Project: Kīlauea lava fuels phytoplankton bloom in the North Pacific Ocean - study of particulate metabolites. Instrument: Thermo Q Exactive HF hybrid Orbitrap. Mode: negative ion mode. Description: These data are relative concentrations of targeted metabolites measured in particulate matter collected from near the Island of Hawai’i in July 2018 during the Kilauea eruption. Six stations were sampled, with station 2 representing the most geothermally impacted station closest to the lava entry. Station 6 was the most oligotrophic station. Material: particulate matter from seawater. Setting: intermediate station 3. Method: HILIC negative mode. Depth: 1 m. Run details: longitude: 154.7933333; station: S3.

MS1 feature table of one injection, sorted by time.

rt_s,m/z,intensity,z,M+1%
1260,61.0084,1.2e5,-,-
1261,157.0150,2.8e5,-,-
1261,122.0348,2.2e5,-,-
1261,82.0287,1.9e5,-,-
1261,118.0401,1.7e5,-,-
1261,130.0401,1.5e5,-,-
1262,282.8699,1.5e5,-,-
1262,60.9769,1.4e5,-,-
1262,214.8325,9.2e4,-,-
1262,332.8437,1.3e5,-,-
1262,94.9631,1.1e5,-,-
1263,361.8391,9.6e4,-,-
1264,60.9789,1.3e5,-,-
1264,303.8767,1.2e5,-,-
1264,152.0346,7.1e4,-,-
1265,214.0805,2.3e5,-,-
1265,272.8649,9.2e4,-,-
1265,256.2365,8.8e4,-,-
1265,85.0283,8.0e4,-,-
1265,134.8936,7.2e4,-,-
1265,149.9618,5.2e4,-,-
1266,114.9352,3.0e5,-,-
1266,214.9334,1.6e5,-,-
1266,353.8499,1.5e5,-,-
1266,60.9743,1.3e5,-,-
1266,311.8651,7.2e4,-,-
1266,200.9117,6.1e4,-,-
1267,294.8772,1.7e5,-,-
1267,61.0033,1.6e5,-,-
1268,232.8960,2.2e5,-,-
1268,72.9919,8.1e4,-,-
1269,280.9058,2.0e5,-,-
1269,261.8915,1.5e5,-,-
1269,296.8830,1.5e5,-,-
1269,172.9164,9.1e4,-,-
1269,103.0389,6.8e4,-,-
1269,240.8709,6.1e4,-,-
1270,145.0511,2.7e5,-,-
1270,148.0508,2.0e5,-,-
1270,302.8657,1.5e5,-,-
1270,95.0239,1.4e5,-,-
1270,123.0554,1.1e5,-,-
1270,121.0397,8.8e4,-,-
1270,283.6297,6.2e4,-,-
1271,60.9670,2.7e5,-,-
1271,344.8515,1.5e5,-,-
1271,133.0511,7.6e4,-,-
1272,60.9474,2.1e5,-,-
1272,111.0189,7.8e4,-,-
1272,227.9156,6.1e4,-,-
1273,352.8390,6.3e4,-,-
1274,238.8890,1.4e5,-,-
1274,347.8595,1.2e5,-,-
1274,138.9134,7.5e4,-,-
1275,252.8924,1.6e5,-,-
1275,76.9902,1.5e5,-,-
1275,227.7802,1.3e5,-,-
1276,305.8745,2.2e5,-,-
1276,322.8626,1.2e5,-,-
1276,286.8889,9.4e4,-,-
1276,107.9331,8.6e4,-,-
1276,212.8718,6.3e4,-,-
1277,61.0022,3.7e5,-,-
1277,180.9575,1.6e5,-,-
1277,327.8633,1.6e5,-,-
1277,335.8517,1.4e5,-,-
1277,444.8006,9.8e4,-,-
1277,313.8614,7.2e4,-,-
1278,355.8478,1.4e5,-,-
1278,405.8219,8.2e4,-,-
1278,99.0189,6.9e4,-,-
1278,169.0977,6.7e4,-,-
1279,91.0290,3.7e5,-,-
1279,163.0619,2.2e5,-,-
1279,122.0349,1.7e5,-,-
1279,285.8784,1.7e5,-,-
1279,93.0083,1.4e5,-,-
1279,147.0669,1.4e5,-,-
1279,159.0669,1.3e5,-,-
1279,133.0511,1.2e5,-,-
1279,150.0665,1.1e5,-,-
1279,137.0347,1.0e5,-,-
1280,264.8999,1.4e5,-,-
1281,358.8560,1.6e5,-,-
1281,428.8259,1.2e5,-,-
1281,196.9354,1.1e5,-,-
1281,228.0700,9.5e4,-,-
1281,98.9658,8.6e4,-,-
1281,470.8114,6.5e4,-,-
1282,222.9150,3.9e5,-,-
1282,235.9044,1.7e5,-,-
1282,461.8115,7.8e4,-,-
1282,378.8515,7.2e4,-,-
1283,244.9047,2.0e5,-,-
1283,297.8860,1.8e5,-,-
1283,338.8601,1.8e5,-,-
1283,116.9586,1.4e5,-,-
1283,472.8072,1.3e5,-,-
1283,362.8548,1.3e5,-,-
1283,204.9131,1.2e5,-,-
1283,346.8477,8.0e4,-,-
1283,172.9573,7.6e4,-,-
1283,60.9475,2.1e5,-,-
1283,61.0359,1.8e5,-,-
1283,391.8421,7.7e4,-,-
1284,388.8342,1.3e5,-,-
1284,422.8345,1.2e5,-,-
1284,280.8981,9.7e4,-,-
1284,420.8381,8.7e4,-,-
1284,514.7935,8.2e4,-,-
1284,412.8495,7.8e4,-,-
1284,400.8414,7.8e4,-,-
1285,350.8690,1.7e5,-,-
1285,246.9301,1.5e5,-,-
1285,450.8170,1.3e5,-,-
1285,330.8720,1.1e5,-,-
1285,278.8818,9.7e4,-,-
1285,61.0102,8.8e4,-,-
1286,341.8689,2.3e5,-,-
1286,247.9124,1.7e5,-,-
1286,349.8559,1.4e5,-,-
1286,408.8296,9.9e4,-,-
1286,169.0976,7.6e4,-,-
1286,416.8432,7.4e4,-,-
1286,190.9182,6.7e4,-,-
1287,114.9352,3.1e5,-,-
1287,288.8871,2.2e5,-,-
1287,255.9010,2.0e5,-,-
1287,410.8255,1.7e5,-,-
1287,414.8469,1.1e5,-,-
1287,268.9249,1.1e5,-,-
1287,132.8670,9.6e4,-,-
1287,184.0069,9.1e4,-,-
1287,475.8162,8.8e4,-,-
1288,308.8830,2.5e5,-,-
1288,60.9670,2.1e5,-,-
1288,105.9349,2.1e5,-,-
1288,122.9666,1.9e5,-,-
1288,353.8768,1.6e5,-,-
1288,366.8439,1.5e5,-,-
1288,369.8522,1.4e5,-,-
1288,361.8650,1.3e5,-,-
1288,311.8919,1.2e5,-,-
1288,310.8782,1.1e5,-,-
1288,344.8779,1.1e5,-,-
1288,286.9228,9.6e4,-,-
1288,464.8204,9.3e4,-,-
1288,402.8377,8.3e4,-,-
1288,506.8047,8.1e4,-,-
1288,441.8152,6.9e4,-,-
1288,212.8344,6.7e4,-,-
1289,100.9845,3.3e5,-,-
1289,228.9317,3.2e5,-,-
1289,291.8958,1.2e5,-,-
1289,61.0093,1.2e5,-,-
1289,117.9277,1.1e5,-,-
1289,95.9791,7.3e4,-,-
1290,328.8795,3.3e5,-,-
1290,162.9594,3.3e5,-,-
1290,262.9079,3.3e5,-,-
1290,300.8944,2.4e5,-,-
1290,112.9846,2.1e5,-,-
1290,61.0039,1.3e5,-,-
1290,227.7774,1.2e5,-,-
1290,550.7886,9.4e4,-,-
1290,452.8119,8.4e4,-,-
1290,316.8703,8.3e4,-,-
1291,214.0814,2.2e5,-,-
1291,80.0108,1.6e5,-,-
1292,88.0029,3.3e5,-,-
1292,138.0187,2.5e5,-,-
1292,85.0283,1.7e5,-,-
1292,152.0346,1.5e5,-,-
